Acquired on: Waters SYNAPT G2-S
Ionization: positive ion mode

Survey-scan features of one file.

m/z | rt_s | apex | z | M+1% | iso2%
731.568 | 572 | 1.0e3 | - | - | -
481.295 | 572 | 8.3e2 | - | - | -
566.389 | 572 | 7.8e2 | 1 | 44 | -
577.440 | 572 | 7.4e2 | - | - | -
797.554 | 572 | 6.4e2 | - | - | -
550.419 | 572 | 6.4e2 | - | - | -
724.518 | 572 | 5.9e2 | - | - | -
512.378 | 572 | 5.4e2 | - | - | -
312.363 | 572 | 4.5e2 | - | - | -
770.550 | 572 | 4.4e2 | - | - | -
686.543 | 573 | 3.2e3 | - | - | -
284.295 | 573 | 2.0e3 | 1 | 25 | -
777.545 | 573 | 5.9e2 | - | - | -
636.465 | 573 | 4.9e2 | - | - | -
680.495 | 573 | 4.9e2 | - | - | -
679.444 | 573 | 4.4e2 | - | - | -
694.546 | 573 | 3.9e2 | - | - | -
642.515 | 574 | 3.8e3 | 1 | 32 | -
598.489 | 574 | 3.5e3 | 1 | 38 | -
689.533 | 574 | 6.6e2 | - | - | -
654.604 | 574 | 4.4e2 | - | - | -
554.462 | 575 | 4.0e3 | - | - | -
733.514 | 575 | 1.4e3 | 1 | 36 | -
301.075 | 575 | 5.9e2 | - | - | -
481.871 | 575 | 5.8e2 | - | - | -
672.528 | 575 | 3.9e2 | - | - | -
572.414 | 575 | 3.8e2 | - | - | -
510.437 | 576 | 4.2e3 | 1 | 28 | -
711.504 | 576 | 2.0e3 | - | - | -
385.235 | 576 | 1.7e3 | - | - | -
466.410 | 576 | 1.4e3 | - | - | -
962.735 | 576 | 1.1e3 | - | - | -
733.520 | 576 | 8.0e2 | 1 | 62 | -
462.290 | 576 | 6.2e2 | - | - | -
731.523 | 576 | 4.9e2 | - | - | -
870.650 | 576 | 4.7e2 | - | - | -
705.495 | 576 | 4.6e2 | - | - | -
423.220 | 576 | 4.5e2 | - | - | -
689.490 | 577 | 2.7e3 | 1 | 29 | -
405.357 | 577 | 2.5e3 | - | - | -
